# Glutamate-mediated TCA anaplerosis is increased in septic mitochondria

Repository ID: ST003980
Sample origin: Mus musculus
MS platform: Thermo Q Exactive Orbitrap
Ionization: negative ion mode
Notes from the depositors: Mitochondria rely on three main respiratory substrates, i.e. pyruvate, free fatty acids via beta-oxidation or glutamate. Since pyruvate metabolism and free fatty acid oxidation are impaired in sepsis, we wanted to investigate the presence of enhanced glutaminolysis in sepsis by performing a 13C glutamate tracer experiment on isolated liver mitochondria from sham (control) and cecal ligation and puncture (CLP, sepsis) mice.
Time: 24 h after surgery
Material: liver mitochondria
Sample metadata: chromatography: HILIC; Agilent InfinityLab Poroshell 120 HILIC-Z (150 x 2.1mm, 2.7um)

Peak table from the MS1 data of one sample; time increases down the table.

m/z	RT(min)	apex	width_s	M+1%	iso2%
511.306	32.10	2.0e5	5	-	-
388.298	32.10	3.8e6	7	25	3
346.287	32.10	3.1e5	12	-	-
448.319	32.11	1.1e6	7	27	-
424.275	32.11	1.9e5	6	-	-
339.302	32.12	6.6e5	9	21	-
469.403	32.12	6.1e5	6	29	-
389.268	32.12	3.0e5	12	-	-
415.355	32.13	1.3e6	12	28	-
300.263	32.15	2.4e5	9	-	-
489.279	32.16	5.4e5	6	32	-
760.512	32.17	3.5e5	76	-	-
383.221	32.18	6.5e5	6	23	-
633.493	32.18	4.0e5	6	43	-
747.579	32.18	2.5e5	5	59	-
459.328	32.18	2.2e5	27	43	-
528.476	32.19	3.2e5	12	36	-
332.272	32.19	2.9e5	24	-	-
346.287	32.21	3.6e5	19	-	-
740.523	32.21	3.2e5	198	-	-
356.301	32.21	2.8e5	9	-	-
631.477	32.22	3.1e5	6	41	-
381.206	32.22	3.1e5	5	30	-
457.402	32.23	1.3e6	7	29	-
433.358	32.23	2.0e5	7	-	-
277.209	32.23	2.0e5	2	-	-
355.297	32.24	1.2e6	13	-	-
359.221	32.25	8.5e5	7	22	-
723.578	32.25	2.5e5	8	47	-
473.284	32.26	4.3e6	6	28	5
297.244	32.26	6.9e5	6	20	-
845.607	32.26	2.7e5	128	-	-
609.493	32.28	3.1e5	9	49	-
820.596	32.29	3.8e5	171	-	-
289.218	32.29	2.4e5	7	-	-
352.286	32.29	2.1e5	9	-	-
864.572	32.31	2.7e5	136	-	-
254.250	32.32	3.8e6	8	16	-
873.747	32.32	6.7e5	9	61	19
509.395	32.32	3.8e5	8	26	-
125.097	32.33	5.9e5	9	9	-
759.664	32.33	5.2e5	8	51	11
773.679	32.33	4.4e5	8	50	14
831.702	32.33	2.8e5	8	-	-
792.574	32.33	2.7e5	130	-	-
835.531	32.34	7.9e5	53	48	-
524.280	32.37	3.5e6	27	28	5
500.280	32.37	2.8e6	27	28	4
265.218	32.38	6.4e5	7	18	-
383.176	32.40	1.0e6	8	12	9
323.154	32.40	7.3e5	7	-	-
327.234	32.40	3.1e5	8	28	-
123.012	32.40	2.4e5	13	-	-
605.465	32.40	2.2e5	18	36	-
818.590	32.43	2.4e6	193	-	-
843.592	32.43	8.0e5	195	-	-
489.279	32.45	3.2e5	6	27	-
487.413	32.48	3.1e5	9	31	-
254.221	32.49	4.3e6	2	7	-
299.260	32.49	2.0e6	9	18	-
626.347	32.49	6.5e5	31	-	-
346.287	32.49	3.7e5	6	-	-
367.359	32.50	3.1e5	56	-	-
368.318	32.51	3.9e5	6	21	-
842.589	32.52	1.5e6	195	-	-
476.280	32.52	1.4e6	30	24	-
819.593	32.52	1.2e6	195	-	-
762.583	32.52	8.8e5	165	-	-
825.582	32.52	4.1e5	172	-	-
816.573	32.53	3.7e6	195	-	-
844.604	32.53	4.4e5	176	-	-
720.497	32.53	3.1e5	173	-	-
387.324	32.53	2.0e5	16	-	-
814.558	32.53	1.9e5	153	-	-
699.578	32.54	6.7e5	9	48	-
866.588	32.54	5.0e5	181	62	-
267.245	32.54	1.9e5	16	-	-
335.221	32.55	2.3e6	10	21	-
585.493	32.55	8.1e5	10	40	9
529.425	32.55	2.3e5	7	45	-
307.226	32.55	2.1e5	10	-	-
507.443	32.56	5.3e5	8	37	-
464.333	32.56	3.9e5	185	-	-
417.225	32.56	2.9e5	10	-	-
627.351	32.56	2.5e5	30	-	-
657.532	32.56	2.1e5	9	-	-
599.509	32.57	5.3e5	9	39	-
469.403	32.57	2.3e5	7	29	-
475.344	32.59	3.7e5	8	35	-
346.287	32.59	3.5e5	9	-	-
332.272	32.59	2.8e5	11	-	-
253.212	32.60	7.3e5	6	-	-
441.323	32.60	2.2e5	9	-	-
761.580	32.61	2.0e6	176	-	-
578.348	32.61	2.0e6	47	31	-
840.573	32.61	1.9e6	195	51	-
723.516	32.61	1.0e6	204	-	-
602.348	32.61	6.0e5	33	-	-
808.511	32.61	5.6e5	102	-	-
764.522	32.61	5.2e5	168	-	-
253.209	32.61	3.1e5	11	-	-
585.342	32.62	2.4e5	6	-	-
413.376	32.63	1.9e5	12	36	-
253.227	32.64	3.2e5	9	-	-
722.512	32.66	2.3e6	206	-	-
457.402	32.66	9.6e5	8	29	-
603.354	32.66	4.3e5	8	37	-
809.514	32.66	3.3e5	90	-	-
817.577	32.67	1.9e6	195	-	-
295.265	32.70	7.6e5	16	26	-
241.218	32.71	3.5e6	10	17	-
355.297	32.71	5.6e5	11	-	-
346.287	32.71	4.2e5	3	-	-
672.590	32.71	2.1e5	64	-	-
332.272	32.72	3.2e5	15	-	-
463.329	32.74	1.6e6	192	-	-
505.376	32.75	4.8e6	147	28	-
346.287	32.76	3.6e5	2	-	-
446.359	32.76	2.8e5	33	-	-
697.439	32.77	2.3e5	64	-	-
346.287	32.81	3.7e5	5	-	-
369.277	32.82	5.9e5	6	21	-
402.314	32.83	1.3e6	6	26	-
462.335	32.83	4.3e5	6	26	-
763.586	32.85	2.6e5	103	-	-
283.244	32.87	2.7e6	3	-	-
491.240	32.87	3.4e5	9	-	-
327.213	32.87	2.7e5	7	27	-
732.549	32.87	2.3e5	9	48	-
301.218	32.88	4.3e5	12	23	-
363.210	32.89	2.5e6	7	21	31
659.508	32.89	2.0e6	8	48	10
677.455	32.89	1.6e6	6	50	15
773.592	32.89	1.3e6	9	54	18
846.562	32.89	2.5e5	7	53	-
395.221	32.89	2.4e5	7	35	-
487.344	32.89	2.0e5	10	-	-
409.237	32.90	5.0e6	9	24	4
283.244	32.90	3.2e6	4	19	-
673.523	32.90	1.2e6	9	49	12
72.833	32.90	7.2e5	6	-	-
328.227	32.90	6.6e5	7	-	-
325.276	32.90	5.9e5	8	33	30
81.810	32.90	5.7e5	7	-	-
72.832	32.90	4.0e5	5	-	-
72.944	32.90	3.2e5	5	-	-
1029.791	32.90	2.9e5	6	61	-
328.226	32.91	5.4e5	6	-	-
394.334	32.91	2.3e5	7	-	-
788.532	32.91	2.2e5	10	-	-
412.211	32.92	3.3e5	7	27	-
863.553	32.92	2.2e5	37	-	-
229.197	32.92	2.0e5	7	-	-
385.192	32.92	1.9e5	6	-	-
280.159	32.93	1.1e6	110	-	-
327.218	32.93	4.3e5	7	21	-
283.238	32.93	2.3e5	4	-	-
325.514	32.93	2.0e5	7	-	-
731.546	32.94	4.8e5	10	-	-
357.281	32.96	1.5e6	13	22	-
861.546	32.96	1.4e6	44	50	-
844.582	32.96	2.8e5	46	-	-
487.413	32.97	4.1e5	10	33	-
330.244	32.97	2.7e5	3	-	-
323.221	33.00	3.2e5	8	23	-
526.460	33.00	2.3e5	9	39	-
346.287	33.02	3.0e5	3	-	-
87.045	33.06	3.5e6	16	-	-
311.296	33.06	1.2e6	13	26	-
346.287	33.08	3.4e5	6	-	-
336.328	33.08	2.8e5	8	-	-
396.349	33.08	2.2e5	16	35	-
821.114	33.09	2.2e5	120	-	-
461.292	33.11	3.3e5	9	26	-
631.474	33.11	3.1e5	7	54	-
886.548	33.12	3.2e6	42	-	-
786.527	33.12	2.0e6	63	-	-
883.529	33.12	1.3e6	39	51	-
859.530	33.12	5.2e5	33	56	-
303.245	33.13	8.1e5	7	-	-
303.220	33.13	6.8e5	3	-	-
303.217	33.13	5.6e5	6	-	-
396.219	33.13	3.8e5	9	-	-
303.215	33.13	3.7e5	6	-	-
751.599	33.13	3.0e5	11	-	-
303.253	33.13	2.9e5	8	-	-
413.376	33.13	2.3e5	12	-	-
773.532	33.14	5.4e5	74	-	-
708.550	33.14	4.0e5	9	27	-
888.553	33.14	2.7e5	35	-	-
371.221	33.14	2.6e5	9	36	-
303.211	33.14	2.1e5	6	-	-
285.223	33.15	2.1e5	9	-	-
259.244	33.16	7.0e5	7	25	-
467.241	33.16	4.5e5	9	32	-
724.517	33.16	3.0e5	59	-	-
1005.791	33.16	2.7e5	7	79	-
827.568	33.16	2.0e5	5	-	-
810.526	33.17	4.6e6	61	-	-
747.517	33.17	2.4e6	43	-	-
629.456	33.17	2.1e6	6	37	11
749.593	33.17	2.0e6	10	51	-
635.508	33.17	1.9e6	10	42	10
339.210	33.17	1.4e6	7	18	37
649.524	33.17	1.4e6	11	51	-
887.551	33.17	1.2e6	36	-	-
103.040	33.17	9.8e5	3	-	-
707.546	33.17	7.9e5	10	-	-
75.810	33.17	7.9e5	7	-	-
812.532	33.17	6.6e5	55	-	-
304.228	33.17	6.3e5	8	-	-
822.562	33.17	3.1e5	11	62	-
304.777	33.17	3.0e5	5	-	-
361.192	33.17	2.1e5	6	-	-
845.586	33.17	2.1e5	32	-	-
953.116	33.17	2.0e5	18	-	-
481.332	33.18	5.3e5	36	-	-
301.218	33.18	3.9e5	9	26	-
301.700	33.18	3.2e5	7	-	-
306.242	33.18	2.3e5	13	-	-
437.292	33.18	2.3e5	5	-	-
388.211	33.19	3.4e5	9	22	-
413.292	33.20	1.1e6	7	-	-
657.510	33.20	4.9e5	7	-	-
389.247	33.21	2.5e5	9	-	-
803.103	33.21	2.4e5	110	-	-
748.519	33.21	9.9e5	38	-	-
414.295	33.22	2.7e5	7	-	-
774.535	33.23	2.9e5	68	-	-
658.514	33.23	2.4e5	6	-	-
811.530	33.24	2.2e6	61	-	-
742.539	33.24	2.6e5	123	-	-
749.523	33.24	2.5e5	36	-	-
115.921	33.25	1.4e6	38	-	-
605.456	33.25	1.2e6	5	34	10
508.351	33.25	3.8e5	33	-	-
130.944	33.25	3.7e5	3	-	-
838.557	33.25	3.2e5	106	-	-
767.541	33.25	3.2e5	18	-	-
72.717	33.25	2.8e5	5	-	-
787.530	33.26	9.6e5	57	-	-
694.482	33.26	3.6e5	163	-	-
367.245	33.26	3.5e5	14	-	-
863.596	33.26	2.4e5	37	-	-
894.152	33.26	2.3e5	88	-	-
653.406	33.27	2.6e5	7	-	-
317.207	33.27	2.3e5	6	-	-
746.511	33.28	3.5e5	5	-	-
771.516	33.28	2.7e5	66	-	-
738.507	33.28	2.4e5	11	-	-
790.558	33.28	2.2e5	136	73	-
277.881	33.28	2.1e5	4	-	-
483.329	33.28	2.0e5	22	-	-
633.510	33.29	4.0e5	7	40	-
741.526	33.29	1.9e5	48	-	-
581.456	33.30	3.1e6	9	44	11
981.792	33.30	5.3e5	7	64	26
1038.800	33.30	4.1e5	9	67	-
862.593	33.30	3.9e5	57	-	-
438.360	33.30	2.7e5	10	-	-
789.546	33.30	2.0e5	11	-	-
87.045	33.31	4.0e6	69	-	-
683.547	33.31	9.0e5	10	42	-
280.229	33.31	8.8e5	8	-	-
1036.785	33.31	5.4e5	9	72	-
282.241	33.31	4.4e5	6	-	-
295.229	33.31	3.2e5	8	-	-
893.151	33.31	2.7e5	103	-	-
765.525	33.31	2.7e5	157	-	-
745.501	33.31	2.6e5	20	-	-
798.563	33.31	2.0e5	9	-	-
725.593	33.32	2.3e6	11	49	15
625.524	33.32	1.6e6	10	51	11
103.040	33.32	1.4e6	7	-	-
315.210	33.32	6.5e5	7	18	-
95.952	33.32	6.5e5	20	-	-
443.240	33.32	6.2e5	13	-	-
112.052	33.32	5.1e5	181	-	-
347.221	33.32	4.3e5	10	27	-
277.879	33.32	4.3e5	5	-	-
280.599	33.32	4.1e5	3	-	-
100.934	33.32	3.3e5	12	-	-
731.066	33.32	3.0e5	54	47	40
168.990	33.32	2.6e5	3	-	-
563.506	33.32	2.5e5	10	35	-
117.019	33.32	2.5e5	7	-	-
381.261	33.32	2.2e5	13	-	-
611.508	33.33	2.4e6	10	39	-
655.422	33.33	9.6e5	8	46	13
691.398	33.33	2.4e5	6	-	-
364.211	33.34	3.2e5	10	-	-
337.192	33.34	2.5e5	10	-	-
213.075	33.34	2.4e5	5	-	-
804.573	33.34	2.1e5	11	-	-
766.538	33.35	4.6e5	200	-	-
280.597	33.35	3.1e5	9	-	-
721.500	33.35	2.2e5	93	-	-
333.205	33.35	2.2e5	11	-	-
353.343	33.35	2.1e5	31	-	-
365.343	33.36	5.5e5	43	31	-
280.246	33.36	4.0e5	7	-	-
935.655	33.36	2.2e5	7	54	-
663.459	33.36	2.1e5	10	46	-
677.620	33.38	7.8e5	8	42	-
458.406	33.38	4.7e5	15	-	-
789.611	33.38	2.7e5	143	-	-
433.358	33.39	3.5e5	11	-	-
915.525	33.41	1.5e6	5	62	17
103.040	33.41	1.3e6	47	-	-
671.268	33.41	4.7e5	8	-	-
397.381	33.41	2.1e5	10	-	-
457.402	33.42	1.5e6	18	-	-
526.460	33.42	4.2e5	11	-	-
698.286	33.42	7.9e5	8	34	9
77.260	33.43	3.3e5	8	-	-
681.296	33.44	3.0e5	8	-	-
355.297	33.45	2.2e6	9	22	-
405.269	33.45	1.1e6	7	26	-
711.306	33.45	2.3e5	8	40	-
507.382	33.46	2.2e5	37	-	-
332.271	33.47	2.5e5	18	-	-
443.387	33.48	4.9e5	13	30	-
481.301	33.48	2.2e5	8	27	-
596.575	33.49	7.4e5	19	-	-
528.389	33.49	3.0e5	33	-	-
507.373	33.49	2.9e5	35	-	-
403.308	33.50	5.5e5	32	-	-
299.271	33.51	2.4e5	16	-	-
346.287	33.56	4.5e5	8	-	-
597.578	33.56	2.7e5	21	-	-
473.402	33.56	2.0e5	32	-	-
345.284	33.60	2.6e6	33	18	-
445.355	33.61	1.5e6	32	24	6
158.119	33.61	7.7e5	34	7	-
339.234	33.61	2.8e5	8	32	-
298.276	33.65	3.0e5	8	-	-
583.354	33.65	2.7e5	39	-	-
333.281	33.65	2.6e5	15	-	-
405.224	33.66	2.1e5	8	-	-
824.578	33.67	7.5e5	184	-	-
868.604	33.67	3.1e5	35	-	-
413.292	33.68	3.7e5	8	-	-
455.423	33.68	3.5e5	9	30	-
600.533	33.69	2.1e5	34	39	-
349.237	33.70	2.1e5	14	-	-
529.464	33.73	3.9e5	40	43	-
406.309	33.74	8.7e5	41	-	-
159.103	33.75	3.8e6	51	-	-
331.268	33.75	2.6e6	34	17	4
305.249	33.75	2.9e5	11	27	-
123.012	33.75	2.8e5	27	-	-
491.361	33.75	2.3e5	34	32	-
142.124	33.75	2.1e5	23	-	-
405.305	33.79	4.1e6	43	-	-
523.333	33.79	1.9e5	33	-	-
541.496	33.80	2.8e5	35	-	-
605.465	33.81	2.2e5	31	-	-
214.182	33.83	1.5e6	46	-	-
832.508	33.85	2.0e5	36	-	-
487.323	33.86	2.0e5	9	-	-
108.996	33.86	2.0e5	31	-	-
480.311	33.87	9.0e5	34	-	-
377.274	33.87	2.3e5	38	-	-
459.328	33.88	3.4e5	20	34	-
491.379	33.89	2.2e5	23	-	-
481.314	33.90	2.5e5	33	-	-
301.218	33.97	2.6e5	17	25	-
337.237	33.98	3.6e5	33	26	-
218.987	34.00	2.1e5	21	-	-
200.946	34.01	4.2e5	22	-	-
337.273	34.01	3.1e5	13	-	-
443.387	34.01	2.6e5	14	-	-
289.026	34.01	2.2e5	17	-	-
255.234	34.03	3.3e6	10	-	-
241.106	34.04	9.4e5	35	-	-
296.185	34.04	2.1e5	26	-	-
329.249	34.05	3.2e6	13	-	-
487.264	34.06	2.9e5	15	29	-
249.034	34.06	2.3e5	19	-	-
185.044	34.07	5.1e5	31	-	-
275.011	34.07	3.2e5	17	-	-
351.252	34.07	2.3e5	15	-	-
204.971	34.07	2.2e5	16	-	-
365.268	34.08	3.9e6	16	22	-
113.022	34.08	1.6e6	28	5	-
96.960	34.08	1.6e6	39	-	-
447.272	34.08	1.5e6	16	26	-
169.049	34.08	1.2e6	36	8	-
330.253	34.08	8.0e5	13	-	-
181.010	34.08	8.0e5	27	-	-
411.253	34.08	5.2e5	13	28	-
526.461	34.08	3.9e5	15	32	-
235.018	34.08	3.7e5	20	-	-
251.052	34.08	2.9e5	36	-	-
246.982	34.09	5.0e5	19	-	-
282.949	34.09	4.6e5	17	-	-
99.007	34.09	3.6e5	26	-	-
223.021	34.10	4.9e6	12	-	-
277.029	34.10	8.0e5	24	-	-
342.998	34.10	2.8e5	12	-	-
